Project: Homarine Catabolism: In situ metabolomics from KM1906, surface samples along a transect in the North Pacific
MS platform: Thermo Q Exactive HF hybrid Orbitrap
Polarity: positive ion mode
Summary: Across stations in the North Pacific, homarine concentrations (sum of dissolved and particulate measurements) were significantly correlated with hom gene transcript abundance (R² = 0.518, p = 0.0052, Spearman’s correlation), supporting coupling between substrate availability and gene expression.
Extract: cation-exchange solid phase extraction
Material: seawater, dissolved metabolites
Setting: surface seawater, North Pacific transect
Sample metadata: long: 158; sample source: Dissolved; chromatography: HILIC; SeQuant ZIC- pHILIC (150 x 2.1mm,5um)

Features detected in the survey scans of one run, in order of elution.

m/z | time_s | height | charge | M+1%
384.403 | 752 | 2.3e4 | - | -
128.107 | 752 | 2.0e4 | - | -
304.248 | 752 | 1.7e4 | - | -
195.088 | 752 | 1.7e4 | - | -
234.134 | 752 | 1.7e4 | - | -
687.195 | 752 | 1.7e4 | - | -
202.033 | 753 | 3.0e4 | - | -
392.116 | 753 | 2.1e4 | - | -
127.025 | 753 | 1.1e5 | - | -
593.133 | 753 | 3.4e4 | - | -
527.187 | 753 | 2.4e4 | - | -
250.128 | 753 | 1.9e4 | - | -
162.998 | 754 | 3.2e4 | - | -
184.980 | 754 | 1.9e4 | - | -
129.091 | 754 | 1.7e4 | - | -
228.998 | 755 | 4.3e4 | - | -
293.031 | 755 | 3.0e4 | - | -
288.290 | 755 | 1.7e4 | - | -
242.025 | 755 | 1.7e4 | - | -
190.057 | 756 | 4.7e4 | - | -
548.165 | 756 | 2.2e4 | - | -
194.006 | 756 | 1.7e4 | - | -
105.070 | 756 | 1.5e4 | - | -
175.026 | 757 | 2.1e4 | - | -
252.004 | 757 | 2.0e4 | - | -
236.039 | 757 | 2.0e4 | - | -
158.097 | 757 | 1.7e4 | - | -
218.990 | 757 | 1.7e4 | - | -
238.976 | 760 | 8.9e4 | - | -
258.021 | 760 | 3.8e4 | - | -
172.024 | 760 | 3.0e4 | - | -
215.988 | 760 | 2.9e4 | - | -
232.968 | 760 | 2.3e4 | - | -
273.986 | 760 | 1.5e4 | - | -
278.969 | 761 | 2.6e4 | - | -
110.060 | 761 | 2.0e4 | - | -
90.056 | 761 | 1.6e4 | - | -
141.051 | 762 | 3.7e4 | - | -
294.972 | 762 | 3.2e4 | - | -
375.887 | 763 | 2.0e4 | - | -
176.139 | 763 | 1.9e4 | - | -
261.144 | 763 | 1.7e4 | - | -
280.900 | 764 | 3.0e4 | - | -
93.045 | 764 | 2.0e4 | - | -
357.880 | 764 | 2.0e4 | - | -
322.867 | 764 | 1.9e4 | - | -
237.051 | 764 | 1.7e4 | - | -
183.040 | 765 | 4.6e4 | - | -
212.056 | 765 | 3.7e4 | - | -
353.906 | 765 | 2.5e4 | - | -
204.033 | 766 | 2.4e4 | - | -
209.154 | 766 | 2.0e4 | - | -
358.877 | 766 | 1.9e4 | - | -
159.065 | 766 | 1.6e4 | - | -
356.881 | 767 | 7.8e4 | - | -
552.871 | 767 | 3.5e4 | - | -
279.903 | 767 | 3.1e4 | - | -
360.852 | 767 | 1.7e4 | - | -
278.995 | 767 | 1.6e4 | - | -
218.936 | 768 | 1.1e5 | - | -
102.067 | 768 | 1.7e4 | - | -
168.946 | 768 | 8.6e4 | - | -
234.040 | 768 | 4.6e4 | - | -
275.928 | 768 | 3.7e4 | - | -
452.881 | 768 | 1.8e4 | - | -
140.959 | 769 | 6.9e4 | - | -
378.863 | 769 | 4.4e4 | - | -
315.921 | 769 | 3.5e4 | - | -
460.855 | 769 | 1.6e4 | - | -
143.011 | 769 | 1.5e4 | - | -
416.847 | 770 | 3.2e4 | - | -
296.918 | 770 | 1.8e4 | - | -
314.886 | 770 | 1.7e4 | - | -
210.040 | 770 | 1.6e4 | - | -
574.854 | 773 | 2.4e4 | - | -
274.910 | 773 | 2.2e4 | - | -
547.916 | 773 | 1.7e4 | - | -
184.024 | 774 | 3.2e4 | - | -
473.897 | 774 | 2.2e4 | - | -
318.896 | 774 | 2.0e4 | - | -
438.829 | 774 | 2.0e4 | - | -
240.919 | 775 | 6.1e4 | - | -
402.884 | 775 | 3.6e4 | - | -
268.893 | 775 | 2.8e4 | - | -
274.894 | 775 | 2.7e4 | - | -
181.011 | 775 | 1.7e4 | - | -
474.894 | 776 | 9.7e4 | - | -
478.866 | 776 | 7.3e4 | 1 | 38
470.938 | 776 | 1.8e4 | - | -
234.918 | 777 | 8.0e4 | - | -
78.956 | 777 | 3.1e4 | - | -
362.929 | 777 | 1.7e4 | - | -
300.885 | 778 | 7.7e4 | - | -
157.029 | 778 | 3.2e4 | - | -
476.891 | 778 | 2.1e4 | - | -
284.295 | 778 | 1.7e4 | - | -
315.987 | 778 | 1.6e4 | - | -
227.264 | 778 | 1.5e4 | - | -
107.967 | 780 | 2.6e4 | - | -
120.056 | 781 | 4.5e4 | - | -
107.061 | 781 | 2.6e4 | - | -
120.973 | 781 | 2.3e4 | - | -
144.081 | 781 | 2.0e4 | - | -
121.076 | 781 | 1.9e4 | - | -
537.166 | 781 | 1.8e4 | - | -
252.046 | 781 | 1.7e4 | - | -
272.143 | 781 | 1.7e4 | - | -
101.079 | 781 | 1.7e4 | - | -
171.959 | 781 | 1.5e4 | - | -
85.052 | 782 | 6.1e4 | - | -
96.056 | 782 | 5.8e4 | - | -
69.045 | 782 | 4.1e4 | - | -
123.056 | 782 | 3.1e4 | - | -
70.041 | 782 | 2.5e4 | - | -
97.051 | 782 | 2.4e4 | - | -
73.040 | 782 | 2.1e4 | - | -
124.039 | 782 | 2.1e4 | - | -
360.181 | 782 | 1.7e4 | - | -
73.066 | 783 | 1.7e4 | - | -
213.077 | 783 | 1.6e4 | - | -
125.096 | 783 | 1.8e4 | - | -
556.843 | 785 | 2.6e4 | - | -
357.099 | 785 | 2.1e4 | - | -
106.972 | 785 | 2.0e4 | - | -
202.933 | 785 | 1.9e4 | - | -
480.862 | 785 | 1.8e4 | - | -
318.896 | 785 | 1.7e4 | - | -
112.095 | 785 | 1.6e4 | - | -
553.871 | 785 | 1.6e4 | - | -
216.160 | 785 | 1.5e4 | - | -
144.928 | 786 | 8.8e4 | - | -
334.090 | 786 | 1.7e4 | - | -
393.958 | 788 | 1.8e4 | - | -
181.012 | 788 | 1.7e4 | - | -
183.102 | 788 | 1.6e4 | - | -
129.077 | 790 | 2.9e4 | - | -
140.037 | 790 | 1.8e4 | - | -
260.055 | 790 | 1.7e4 | - | -
178.993 | 790 | 1.7e4 | - | -
323.910 | 790 | 1.7e4 | - | -
382.877 | 791 | 6.2e4 | 1 | 26
333.056 | 791 | 1.6e4 | - | -
129.957 | 791 | 1.5e4 | - | -
123.041 | 792 | 1.3e5 | - | -
482.837 | 792 | 2.1e4 | - | -
72.045 | 792 | 1.6e4 | - | -
502.881 | 793 | 1.5e4 | - | -
207.040 | 794 | 2.6e4 | - | -
191.988 | 794 | 2.6e4 | - | -
115.123 | 795 | 1.1e5 | - | -
397.916 | 795 | 4.5e4 | - | -
122.007 | 795 | 3.7e4 | - | -
202.922 | 796 | 8.9e4 | - | -
401.887 | 796 | 5.8e4 | - | -
582.839 | 796 | 2.0e4 | - | -
300.977 | 796 | 2.0e4 | - | -
343.154 | 796 | 1.9e4 | - | -
166.065 | 797 | 1.9e4 | - | -
115.051 | 797 | 1.6e4 | - | -
183.102 | 798 | 1.6e4 | - | -
102.067 | 801 | 1.8e4 | - | -
344.892 | 801 | 1.7e4 | - | -
212.165 | 801 | 1.5e4 | - | -
96.958 | 802 | 6.2e4 | - | -
469.939 | 802 | 5.5e4 | - | -
222.965 | 802 | 3.9e4 | - | -
260.981 | 802 | 1.9e4 | - | -
178.123 | 802 | 1.8e4 | - | -
203.956 | 803 | 5.8e4 | - | -
165.018 | 803 | 3.6e4 | - | -
218.009 | 803 | 2.2e4 | - | -
76.076 | 803 | 1.9e4 | - | -
186.953 | 803 | 1.8e4 | - | -
268.947 | 803 | 1.7e4 | - | -
162.929 | 804 | 8.1e4 | - | -
226.993 | 804 | 2.1e4 | - | -
244.947 | 804 | 1.8e4 | - | -
112.095 | 804 | 1.7e4 | - | -
60.058 | 805 | 5.4e4 | - | -
151.097 | 805 | 2.0e4 | - | -
284.295 | 805 | 1.9e4 | - | -
127.112 | 805 | 1.7e4 | - | -
72.045 | 805 | 1.7e4 | - | -
222.040 | 806 | 8.5e4 | 1 | 11
200.983 | 806 | 5.5e4 | - | -
136.950 | 806 | 3.1e4 | - | -
477.869 | 806 | 1.8e4 | - | -
381.881 | 806 | 1.7e4 | - | -
77.039 | 808 | 3.2e4 | - | -
398.913 | 808 | 2.7e4 | - | -
553.871 | 810 | 1.7e4 | - | -
362.929 | 812 | 1.8e4 | - | -
518.902 | 812 | 1.6e4 | - | -
600.850 | 812 | 1.6e4 | - | -
123.041 | 813 | 1.2e5 | - | -
440.907 | 813 | 1.8e4 | - | -
395.920 | 813 | 3.9e4 | - | -
77.039 | 813 | 3.1e4 | - | -
460.855 | 813 | 1.9e4 | - | -
183.040 | 813 | 1.8e4 | - | -
170.154 | 813 | 1.6e4 | - | -
304.900 | 814 | 2.9e4 | - | -
392.960 | 814 | 2.6e4 | - | -
422.870 | 815 | 4.7e4 | - | -
363.002 | 815 | 1.6e4 | - | -
416.862 | 815 | 1.6e4 | - | -
186.944 | 816 | 2.0e4 | - | -
220.925 | 817 | 3.1e4 | - | -
399.891 | 818 | 6.1e4 | - | -
457.880 | 818 | 2.7e4 | - | -
468.942 | 818 | 1.8e4 | - | -
322.910 | 819 | 7.6e4 | - | -
364.867 | 819 | 1.6e4 | - | -
321.914 | 820 | 1.9e4 | - | -
139.050 | 820 | 1.9e4 | - | -
210.197 | 820 | 1.8e4 | - | -
404.859 | 820 | 1.6e4 | - | -
391.961 | 821 | 1.1e5 | - | -
142.948 | 821 | 3.6e4 | - | -
475.894 | 821 | 2.8e4 | - | -
476.892 | 821 | 2.0e4 | - | -
241.004 | 821 | 1.7e4 | - | -
156.991 | 821 | 1.7e4 | - | -
89.060 | 821 | 1.5e4 | - | -
435.951 | 822 | 1.9e4 | - | -
224.022 | 823 | 2.3e4 | - | -
578.868 | 823 | 1.7e4 | - | -
124.042 | 826 | 1.6e4 | - | -
456.883 | 827 | 2.9e4 | - | -
414.930 | 827 | 1.6e4 | - | -
238.035 | 828 | 2.0e4 | - | -
308.939 | 829 | 4.3e4 | - | -
390.964 | 829 | 2.6e4 | - | -
267.986 | 829 | 2.4e4 | - | -
174.113 | 829 | 2.0e4 | - | -
358.202 | 829 | 1.5e4 | - | -
313.984 | 830 | 3.4e4 | - | -
246.004 | 830 | 2.7e4 | - | -
272.970 | 831 | 1.3e5 | - | -
470.941 | 831 | 9.7e4 | 1 | 21
309.973 | 831 | 3.9e4 | - | -
602.881 | 831 | 3.7e4 | 1 | 39
262.939 | 831 | 3.1e4 | - | -
247.968 | 831 | 3.0e4 | - | -
448.959 | 831 | 3.0e4 | - | -
387.939 | 831 | 2.6e4 | - | -
362.993 | 831 | 2.5e4 | - | -
364.935 | 831 | 2.3e4 | - | -
642.874 | 831 | 2.3e4 | - | -
207.040 | 831 | 1.9e4 | - | -
362.929 | 831 | 1.5e4 | - | -
524.904 | 832 | 5.2e4 | - | -
270.041 | 832 | 4.8e4 | - | -
321.967 | 832 | 3.8e4 | - | -
465.986 | 832 | 3.7e4 | - | -
444.003 | 832 | 2.7e4 | - | -
420.930 | 832 | 2.0e4 | - | -
284.921 | 832 | 1.7e4 | - | -
364.028 | 833 | 5.8e4 | - | -
542.915 | 833 | 3.6e4 | - | -
147.081 | 833 | 1.5e4 | - | -
268.947 | 834 | 9.4e4 | - | -
286.957 | 834 | 4.3e4 | - | -
494.017 | 834 | 1.8e4 | - | -
319.107 | 835 | 2.3e4 | - | -
248.961 | 835 | 1.9e4 | - | -
348.050 | 835 | 1.8e4 | - | -
461.030 | 835 | 1.8e4 | - | -
151.097 | 835 | 1.8e4 | - | -
140.143 | 835 | 1.6e4 | - | -
525.905 | 835 | 1.6e4 | - | -
122.060 | 835 | 1.6e4 | - | -
115.123 | 836 | 1.1e5 | - | -
318.939 | 836 | 5.2e4 | - | -
295.973 | 836 | 1.9e4 | - | -
329.018 | 836 | 1.8e4 | - | -
442.913 | 836 | 1.7e4 | - | -
209.154 | 836 | 1.6e4 | - | -
77.039 | 837 | 3.2e4 | - | -
500.891 | 838 | 1.8e4 | - | -
272.143 | 838 | 1.6e4 | - | -
393.958 | 841 | 1.7e4 | - | -
323.910 | 841 | 1.7e4 | - | -
164.930 | 842 | 2.0e4 | - | -
212.165 | 845 | 1.7e4 | - | -
244.933 | 846 | 2.0e4 | - | -
230.916 | 846 | 1.8e4 | - | -
231.951 | 848 | 2.3e4 | - | -
175.993 | 848 | 2.0e4 | - | -
232.985 | 849 | 3.2e4 | - | -
134.967 | 850 | 1.1e5 | - | -
156.949 | 850 | 8.8e4 | - | -
196.941 | 850 | 2.9e4 | - | -
520.838 | 850 | 1.8e4 | - | -
276.898 | 851 | 2.5e4 | - | -
357.099 | 851 | 1.9e4 | - | -
442.860 | 851 | 1.6e4 | - | -
116.082 | 851 | 1.6e4 | - | -
498.856 | 852 | 4.1e4 | 1 | 27
180.895 | 852 | 3.2e4 | - | -
420.332 | 852 | 2.1e4 | - | -
354.051 | 852 | 1.9e4 | - | -
227.263 | 852 | 1.6e4 | - | -
354.027 | 852 | 1.6e4 | - | -
420.878 | 853 | 4.8e4 | - | -
204.913 | 853 | 4.2e4 | - | -
378.906 | 853 | 4.2e4 | - | -
342.900 | 853 | 2.5e4 | - | -
224.979 | 853 | 1.8e4 | - | -
240.956 | 854 | 4.5e4 | - | -
184.949 | 854 | 4.1e4 | - | -
300.928 | 854 | 3.6e4 | - | -
239.923 | 854 | 3.3e4 | - | -
618.804 | 854 | 2.6e4 | - | -
520.356 | 854 | 2.6e4 | - | -
67.042 | 854 | 2.0e4 | - | -
284.870 | 855 | 6.3e4 | - | -
340.865 | 855 | 5.6e4 | - | -
278.862 | 855 | 4.4e4 | - | -
319.880 | 855 | 2.3e4 | - | -
404.819 | 855 | 2.2e4 | - | -
166.916 | 855 | 1.7e4 | - | -
272.143 | 855 | 1.7e4 | - | -
382.837 | 856 | 8.5e4 | - | -
223.977 | 856 | 6.4e4 | - | -
166.015 | 856 | 5.7e4 | - | -
285.964 | 856 | 5.2e4 | - | -
373.950 | 856 | 3.9e4 | - | -
338.924 | 856 | 3.6e4 | - | -
297.898 | 856 | 3.1e4 | - | -
158.913 | 856 | 2.9e4 | - | -
244.024 | 856 | 2.8e4 | - | -
417.847 | 856 | 2.5e4 | - | -
234.134 | 856 | 2.2e4 | - | -
460.815 | 856 | 2.2e4 | - | -
497.831 | 856 | 2.0e4 | - | -
502.787 | 856 | 1.8e4 | - | -
303.915 | 856 | 1.8e4 | - | -
185.117 | 856 | 1.7e4 | - | -
371.865 | 856 | 1.6e4 | - | -
335.910 | 856 | 1.6e4 | - | -
314.147 | 856 | 1.6e4 | - | -
113.060 | 856 | 1.6e4 | - | -
220.916 | 857 | 1.0e5 | - | -
240.906 | 857 | 5.9e4 | - | -
377.882 | 857 | 5.2e4 | - | -
264.884 | 857 | 3.9e4 | - | -
607.870 | 857 | 3.2e4 | - | -
492.876 | 857 | 3.0e4 | - | -
405.913 | 857 | 2.5e4 | - | -
412.891 | 857 | 2.4e4 | - | -
450.904 | 857 | 1.9e4 | - | -
176.962 | 857 | 1.9e4 | - | -
380.885 | 857 | 1.9e4 | - | -
455.860 | 857 | 1.8e4 | - | -
330.954 | 857 | 1.7e4 | - | -
259.928 | 857 | 1.6e4 | - | -
612.825 | 858 | 2.3e4 | - | -
722.865 | 858 | 2.2e4 | - | -
178.123 | 858 | 1.8e4 | - | -
276.052 | 858 | 1.7e4 | - | -
372.927 | 859 | 6.5e4 | - | -
717.909 | 859 | 4.2e4 | - | -
601.853 | 859 | 2.0e4 | - | -
188.128 | 859 | 1.8e4 | - | -
325.999 | 860 | 1.9e4 | - | -
367.971 | 860 | 1.1e5 | - | -
366.910 | 860 | 3.8e4 | - | -
832.903 | 860 | 2.2e4 | - | -
111.081 | 860 | 1.9e4 | - | -
604.911 | 860 | 1.6e4 | - | -
675.937 | 863 | 1.7e4 | - | -
350.944 | 863 | 1.6e4 | - | -
211.005 | 864 | 2.2e4 | - | -
710.475 | 864 | 1.8e4 | - | -
822.991 | 865 | 6.5e4 | - | -
765.494 | 865 | 2.1e4 | 1 | 74
825.470 | 865 | 1.7e4 | - | -
71.050 | 865 | 1.6e4 | - | -
278.891 | 865 | 1.6e4 | - | -
202.144 | 865 | 1.6e4 | - | -
288.290 | 865 | 1.6e4 | - | -
707.998 | 866 | 1.2e5 | 1 | 16
135.024 | 866 | 3.3e4 | - | -
480.006 | 866 | 2.8e4 | - | -
824.989 | 866 | 1.9e4 | - | -
768.971 | 866 | 1.8e4 | - | -
230.995 | 867 | 1.1e5 | - | -
712.953 | 867 | 9.4e4 | - | -
482.965 | 867 | 9.3e4 | - | -
827.947 | 867 | 5.3e4 | 1 | 21
481.904 | 867 | 3.6e4 | - | -
250.018 | 867 | 3.5e4 | - | -
440.993 | 867 | 2.6e4 | - | -
575.977 | 867 | 2.1e4 | - | -
251.985 | 867 | 2.1e4 | - | -
241.004 | 867 | 2.0e4 | - | -
597.959 | 868 | 1.1e5 | - | -
714.950 | 868 | 3.2e4 | - | -
599.956 | 868 | 2.8e4 | - | -
